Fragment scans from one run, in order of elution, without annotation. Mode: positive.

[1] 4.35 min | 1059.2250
86.0968;35
104.1056;371
105.1066;38
184.0733;398
185.0703;34
487.2802;281
488.2854;57
506.3570;65
524.3685;999
525.3732;324
526.3771;49
536.3735;31
538.3818;38
546.3533;685
547.3546;210
548.3542;49
1047.7329;135
1048.7427;121
1049.7417;33

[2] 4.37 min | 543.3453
104.1061;255
146.9817;200
341.3045;197
487.2790;999
488.2810;96

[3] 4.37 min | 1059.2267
86.0953;49
104.1063;500
184.0728;376
191.0989;36
487.2787;244
488.2799;108
506.3670;95
524.2879;140
524.3712;999
525.2811;36
525.3712;234
526.3754;66
536.3786;56
546.3518;877
547.3546;225
548.3657;85
627.4854;31
628.4750;38
1047.7294;120
1048.7416;91
1059.2241;31

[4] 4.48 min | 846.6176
104.1061;385
146.9803;41
487.2784;784
488.2820;201
489.2867;33
546.3517;999
547.3551;304
548.3589;63

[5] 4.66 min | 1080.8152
86.0955;38
146.9813;360
164.9923;40
575.5042;61
576.5118;32
577.5212;92
597.4863;179
598.4908;57
599.4993;180
600.5050;79
721.4763;255
722.4802;129
723.4927;303
724.4946;121
780.5498;786
781.5524;411
782.5650;999
783.5676;488
784.5714;112

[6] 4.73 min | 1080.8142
86.0962;89
146.9810;414
164.9912;61
575.4987;72
576.5050;32
577.5186;103
578.5206;32
597.4869;315
598.4861;79
599.5005;193
600.5020;61
721.4769;315
722.4819;167
723.4902;312
724.4930;112
725.4927;39
780.5501;825
781.5558;470
782.5632;999
783.5693;429
784.5671;163
785.5743;35

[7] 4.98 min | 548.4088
63.0783;30
86.0919;34
96.0923;31
98.9793;32
104.1062;124
119.0134;31
119.0385;33
120.9669;30
125.0002;34
132.1475;31
133.0992;30
147.0484;32
149.1350;33
151.1494;32
160.0690;34
184.0714;239
214.1308;55
226.1247;42
227.1217;36
240.1312;40
242.1550;34
243.1010;46
246.1117;36
260.1268;110
261.1467;32
272.1284;87
273.1267;40
286.1446;51
317.1777;33
319.1917;40
337.2050;54
362.4400;31
487.2778;197
488.2790;44
514.3218;32
548.4092;999

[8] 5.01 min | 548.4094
86.0986;32
104.1081;125
120.0886;23
120.9630;22
124.9981;33
127.1301;24
129.1001;23
130.1089;25
146.9793;28
176.9907;21
184.0721;125
202.0625;24
206.0564;23
214.1216;39
227.1218;28
260.1271;80
261.1254;31
267.2632;28
272.1281;64
273.1216;33
286.1454;32
289.1861;21
302.0938;28
335.2130;22
339.2201;26
341.3065;25
383.3105;21
383.3651;29
384.3647;39
487.1953;30
487.2748;87
488.2872;48
502.4015;28
545.3109;24
546.3675;23
548.4092;999

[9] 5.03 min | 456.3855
85.0243;35
108.0830;57
119.0841;52
120.0790;41
134.0932;42
135.1171;45
154.0176;72
154.0855;45
157.1323;51
162.1213;51
163.1484;48
168.1012;151
172.1059;54
180.1007;133
193.1029;46
194.1130;68
205.0882;32
211.0717;44
217.1205;44
253.2010;39
254.0800;44
285.2374;46
309.2587;44
313.2850;44
315.2186;48
319.6574;42
358.9832;44
367.3281;32
393.3008;52
396.3733;33
438.3619;41
440.4167;44
453.3951;45
454.3968;58
456.3830;999

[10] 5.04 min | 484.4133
86.1004;54
89.0578;45
124.9993;41
129.0910;56
145.0955;41
170.0950;42
173.0690;38
175.1128;50
180.1046;45
193.1222;42
194.0393;45
195.0698;40
196.1331;127
206.1203;32
208.1331;42
209.1437;38
211.0549;34
216.0772;45
221.1443;41
222.1493;41
227.1697;44
263.1005;49
275.1148;44
284.2276;32
285.2812;41
341.3042;103
342.3009;28
359.1544;37
442.3641;28
466.3786;45
469.3513;65
482.3585;53
482.3969;101
484.4135;999

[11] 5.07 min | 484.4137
139.0667;56
147.1174;51
164.1101;41
165.1603;50
169.0861;42
182.1145;44
184.0754;92
196.1283;50
206.0943;46
206.1219;46
208.1347;73
210.1366;35
220.1326;44
222.1571;58
240.2683;43
263.1264;33
271.1753;50
294.1854;43
310.3137;56
341.2631;27
341.3010;82
367.3317;44
384.3270;43
391.3680;43
449.3673;39
481.3486;68
482.1927;44
482.4000;178
484.4134;999

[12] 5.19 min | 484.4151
97.0992;15
101.0618;18
108.0582;20
108.0789;20
122.0578;18
137.0891;16
151.1176;19
158.0923;25
178.1221;14
179.1172;18
182.1216;17
184.0728;18
190.1193;23
194.1173;82
196.1334;110
197.1373;13
199.1039;17
205.1454;18
206.1210;32
208.1328;58
209.1445;14
214.1874;17
215.1415;19
222.1462;24
227.1967;22
313.2779;17
336.2016;18
341.3134;28
342.3094;20
385.3716;18
421.2759;19
464.3559;14
481.3652;31
482.3979;182
482.5349;19
484.4153;999

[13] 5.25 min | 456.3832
83.0875;62
95.0848;58
107.0833;60
112.9976;41
121.1070;51
134.0985;108
135.1216;60
148.0997;55
168.1026;125
180.1025;360
182.1199;58
186.0211;57
187.1119;53
191.1761;53
193.1470;65
194.1243;55
196.1392;64
201.0643;60
204.0998;55
204.1226;58
243.0761;57
259.0975;70
283.9473;51
306.0208;53
313.2813;55
331.2721;51
404.2480;58
410.3665;36
418.1469;43
453.2719;58
454.4088;62
456.3818;999

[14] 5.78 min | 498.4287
81.0670;37
86.0930;40
92.0500;26
96.0845;27
104.1077;31
123.1184;31
124.0415;26
125.0005;48
133.1015;27
164.1443;91
165.1339;37
176.1430;42
178.0820;30
184.0742;463
185.0715;53
185.1396;29
186.0865;28
190.9863;31
194.1947;28
195.0754;27
196.1329;34
210.1468;88
210.2451;37
211.1522;29
222.1466;112
234.1529;27
236.1824;32
254.1785;27
313.2768;29
314.2198;30
348.3887;28
450.4016;39
452.4258;43
482.3984;34
496.4168;130
498.4288;999

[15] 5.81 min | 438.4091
83.0803;25
93.0673;28
97.0987;34
98.9808;29
109.1055;32
128.0704;25
150.1280;46
155.0107;55
155.0351;26
156.0135;30
162.1277;44
167.8998;26
174.1305;23
185.1289;28
186.1813;24
216.1388;25
218.1518;17
271.2365;22
280.1018;24
341.2095;36
396.3598;36
424.3656;17
436.3929;62
438.4082;999

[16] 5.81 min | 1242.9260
86.0958;57
146.9809;229
164.9919;41
184.0754;47
575.5029;90
576.5056;34
577.5180;48
597.4856;172
598.4893;104
599.5005;62
721.3900;47
721.4775;238
722.4828;156
723.4933;128
724.4954;62
780.5524;999
781.5532;530
782.5646;547
783.5653;245
784.5724;47

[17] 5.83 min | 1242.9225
146.9814;288
184.0734;65
575.5032;38
597.4837;210
598.4921;92
599.4964;183
721.4762;347
722.4824;165
723.4932;153
724.4912;89
780.3978;32
780.5502;999
781.4419;47
781.5527;482
782.5646;622
783.5690;225
784.5782;31

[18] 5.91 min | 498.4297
98.9734;7
104.1055;7
105.0366;7
106.0641;11
133.1015;7
149.1339;8
150.1304;10
163.1574;8
164.1439;39
166.1522;7
176.1428;46
178.1643;11
182.0313;6
184.0282;6
184.0739;55
185.0768;13
190.1583;19
196.1325;10
205.0398;6
210.1048;8
210.1485;93
211.1539;14
222.1493;115
223.1517;19
224.1454;8
237.1640;8
313.2638;8
321.8510;7
355.1675;7
369.3420;9
386.3736;9
452.4252;32
495.8614;7
496.2982;7
496.3380;9
498.4300;999

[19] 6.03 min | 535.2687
90.9755;14
119.0828;25
124.9970;21
149.0220;14
161.1348;13
171.0624;16
179.1011;19
184.0757;16
198.1258;25
210.1324;16
211.1232;18
231.0791;14
244.1319;37
245.1386;21
256.1324;32
299.0547;16
397.3667;22
448.2656;22
461.2370;17
463.2877;42
464.2867;16
474.4099;16
476.2564;52
477.2639;25
479.3151;14
486.4168;17
506.2376;21
507.2728;49
508.2803;16
517.2296;16
521.2519;19
532.4125;247
533.3092;14
533.4166;138
533.4817;14
535.2689;999

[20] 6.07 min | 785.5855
146.9816;436
164.9919;37
184.0736;999
185.0767;46
577.5174;93
578.5220;50
599.4995;157
600.5038;95
723.4918;128
724.4951;77
782.5647;175
783.5684;137

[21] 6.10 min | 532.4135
116.1031;25
119.0855;30
120.0770;32
134.0935;35
136.1235;42
137.0964;35
159.1143;34
176.1446;36
185.1171;35
197.1724;33
198.1339;47
210.1311;22
231.1077;24
237.0749;32
244.1315;81
245.1364;65
245.2251;30
256.1296;80
257.1359;52
335.1798;33
420.2790;32
449.1729;37
472.4471;33
486.4099;85
487.4058;35
501.4062;33
507.2568;36
512.4774;28
520.2684;59
530.3915;37
532.4128;999

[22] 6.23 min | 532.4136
109.1014;8
184.1151;7
188.1431;7
198.1278;26
210.0918;6
210.1277;27
224.1443;5
230.1159;17
244.1322;74
245.1349;14
256.1333;101
257.1391;23
257.8169;6
258.1496;5
270.1485;20
384.3625;5
386.3846;5
486.4110;17
487.4126;10
519.2741;5
532.4143;999

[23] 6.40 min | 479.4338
79.0500;99
107.0874;86
108.0809;101
134.0943;93
135.0939;78
176.1499;83
178.0500;99
217.1733;80
223.0626;70
396.3560;101
436.3929;78
450.4307;117
462.4055;174
463.4056;101
476.4377;122
477.4225;62
477.5020;114
479.4340;999

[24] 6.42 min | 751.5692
81.0669;65
86.0947;63
115.0731;52
117.0891;43
124.9992;49
146.9800;212
151.1517;43
164.0717;44
164.9915;34
173.1531;72
184.0728;999
185.0780;248
186.0764;69
198.0906;41
231.1936;62
237.2220;34
269.2307;62
324.0483;32
327.3155;35
339.2644;32
422.2161;33
441.2289;43
503.3163;35
549.3660;47
549.4848;79
551.4953;73
571.4658;123
572.4608;47
573.4883;41
683.4057;50
695.4651;91
696.4546;43
709.3704;41
747.5481;33
748.5745;66
749.5729;49

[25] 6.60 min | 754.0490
115.1109;54
117.0914;34
146.9808;235
173.1540;110
184.0729;999
231.1945;41
233.1714;34
549.4894;44
551.5006;37
571.4658;39
573.4828;91
695.4594;49
697.4785;118

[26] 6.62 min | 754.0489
115.1110;45
117.0893;66
146.9809;264
173.1523;111
184.0729;999
231.1970;58
233.1742;33
549.4858;45
551.5037;55
571.4676;70
573.4825;79
695.4671;35
697.4766;78

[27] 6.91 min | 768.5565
97.0982;35
133.0977;46
146.9810;152
147.9834;37
149.1315;35
152.1131;34
161.1364;39
164.0030;39
165.1679;35
166.0931;39
183.8466;34
184.0732;999
185.0771;121
233.1692;36
239.2485;35
265.1588;37
273.1924;36
287.1273;36
407.2404;37
441.2486;36
501.3340;35
563.5012;87
564.5067;35
577.5253;43
585.4860;146
587.4973;61
599.4988;40
604.5142;36
627.5365;45
630.5579;38
709.4876;65
723.4913;53
754.5558;38
760.5817;53
766.5195;42
768.5520;136

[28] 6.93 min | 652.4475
178.1246;51
218.1533;999
219.1569;119
220.1585;43
264.2696;51
277.2272;35
282.2787;40
340.2153;33
435.2205;34
435.3003;923
436.3038;350
437.3021;94
636.6246;32

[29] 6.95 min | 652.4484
86.0931;46
95.0857;37
120.0815;34
121.1006;31
160.0716;42
173.1395;30
184.0704;53
202.1205;35
211.7522;37
218.1072;35
218.1538;999
219.1573;165
258.1850;48
264.2265;35
264.2688;117
266.2901;62
282.2796;44
289.2166;31
295.1941;32
296.2982;34
298.2710;43
300.2907;57
303.2961;31
314.2801;35
315.2683;44
350.2411;31
355.1914;53
356.1930;32
368.3861;38
435.3003;819
436.3045;273
437.3055;84
620.5995;37
649.4446;42
649.6171;37
650.5051;44

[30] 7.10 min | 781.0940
86.0958;47
115.1112;77
117.0897;75
146.9814;606
164.9926;75
173.1527;225
184.0735;999
214.1528;30
231.1917;36
233.1766;52
467.2539;36
575.5010;33
577.5151;135
578.5169;67
597.4833;52
599.4999;273
600.5040;74
723.4931;210
724.4945;78

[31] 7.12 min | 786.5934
125.0007;34
146.9820;88
173.1539;36
184.0735;999
185.0763;80
599.4966;31
600.5035;44
724.4995;31
783.5701;53
784.5769;47

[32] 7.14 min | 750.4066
86.1004;39
105.1040;34
115.1035;34
125.0015;54
135.1171;31
146.9884;40
184.0726;668
185.0767;110
186.0811;36
218.1429;48
230.1568;30
233.1770;40
549.5015;32
653.3184;66
695.3736;34
709.3793;999
709.4898;40
709.7681;35
710.2133;47
710.3829;475
711.3796;549
712.3820;175
713.3762;48
748.3983;31
748.5784;31

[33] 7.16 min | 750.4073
121.1026;43
125.0049;41
184.0724;553
185.0737;101
571.4724;34
693.3461;40
695.3535;34
709.3791;999
710.3828;429
711.3802;463
712.3796;147
747.5712;47
748.5533;47

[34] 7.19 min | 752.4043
86.0968;31
87.0324;36
95.0876;30
121.1422;30
146.9819;177
153.1292;31
164.9954;31
175.1286;32
184.0742;74
194.1115;36
201.1152;34
232.1096;32
233.1791;52
439.2181;39
549.4774;69
550.4807;36
571.4722;110
572.4714;65
573.4766;34
600.2385;32
651.4046;38
653.3096;35
656.3153;37
695.3488;33
695.4620;47
696.3484;48
696.4657;40
697.4890;47
709.3789;999
710.3829;493
710.5134;32
711.2753;53
711.3821;539
712.3845;142
713.3842;83
750.4197;43

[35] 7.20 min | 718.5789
99.0752;59
133.0923;43
152.0714;46
166.0675;50
184.0738;999
184.1357;47
194.9753;52
217.1587;54
219.2119;46
239.2489;43
240.2067;46
249.1524;47
256.0487;53
263.2330;43
264.2634;70
265.1037;53
265.2431;52
266.2670;45
282.2804;150
284.2932;74
288.1507;46
300.2874;74
303.1676;45
313.2744;84
318.2990;54
349.2516;45
394.1741;47
481.2487;47
536.4844;61
538.5173;162
539.5165;87
540.5202;61
541.4837;49
556.5213;102
577.4219;52
716.5098;49

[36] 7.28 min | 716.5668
82.0688;75
95.0877;69
97.0296;62
109.1005;60
111.1185;62
124.0105;79
149.1330;62
184.0714;482
185.0719;62
211.2107;80
247.2422;80
252.2683;206
254.2449;62
256.2652;139
264.2689;999
265.2700;135
272.2537;99
279.0995;66
281.3095;62
282.2795;245
293.1857;69
296.2590;66
300.2913;137
309.2519;64
506.4971;104
518.4083;68
518.4868;155
519.4921;141
520.5083;77
521.5134;80
536.4557;106
536.5010;73
537.4903;115
538.5178;321
556.5259;126
713.4711;62

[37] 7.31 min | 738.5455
102.0660;71
123.0787;75
126.0055;69
146.9782;62
149.0538;71
155.1169;60
157.1249;142
164.0058;60
175.1261;60
178.1326;67
184.0738;812
185.0770;194
186.0779;60
264.2766;56
272.2686;56
282.2805;73
283.2834;73
292.2979;62
299.2520;58
301.2998;75
423.1625;62
446.3040;65
484.3244;47
505.3520;56
537.4324;75
554.5106;92
555.5007;50
560.4845;67
563.3262;60
573.5284;65
604.3686;56
621.4341;43
640.5235;60
718.5600;58
736.6509;67
738.5474;999

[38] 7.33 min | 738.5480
117.0890;62
146.9767;75
164.0133;60
175.1313;72
184.0730;685
185.0768;129
190.1012;73
203.0516;60
207.1411;62
245.2358;62
271.1263;62
271.1656;64
282.2780;99
300.2898;62
301.2966;48
455.2756;75
461.3378;66
484.2241;62
484.3251;83
537.4896;91
555.4901;95
555.5265;58
556.5219;87
571.6276;64
584.3622;62
598.4456;56
617.4360;60
646.7424;66
670.4489;73
735.5294;42
736.4858;95
736.5925;75
738.5472;999

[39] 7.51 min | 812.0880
97.0981;120
115.0742;175
115.1097;358
117.0913;280
144.9467;94
173.1241;112
173.1546;999
174.1587;135
175.1322;218
184.0463;152
184.0738;495
185.1377;195
231.1937;155
233.1727;461
255.1587;140
307.2132;100
307.2496;180
371.2307;109
386.9954;109
429.2849;172
447.2901;106
481.3931;103
503.3284;100
543.3839;106
627.5177;163
628.5340;129
684.4592;94
695.3633;94
793.5830;129
794.1903;100
795.4985;100

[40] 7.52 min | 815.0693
115.0800;53
115.1104;108
116.1169;60
118.0930;47
135.0221;53
146.9764;56
173.1261;75
173.1535;412
174.1528;55
175.1147;49
184.0750;69
185.0729;50
214.1534;53
231.1934;131
233.1732;112
249.2074;71
289.2338;89
369.2614;50
371.2388;82
445.3137;121
447.3262;65
504.3579;59
527.3004;59
562.3945;79
662.4667;56
669.3657;49
693.9697;47
719.3225;49
735.5208;63
813.5602;50
815.0713;999

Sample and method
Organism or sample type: Mus musculus
Mass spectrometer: impact
Study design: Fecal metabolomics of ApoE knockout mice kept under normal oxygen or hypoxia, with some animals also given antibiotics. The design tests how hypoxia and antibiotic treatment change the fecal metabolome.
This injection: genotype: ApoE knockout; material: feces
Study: ApoE-Knockout Mice Hypoxia Antibiotics
Keywords: Fecal, Mouse, Hypoxia
MassIVE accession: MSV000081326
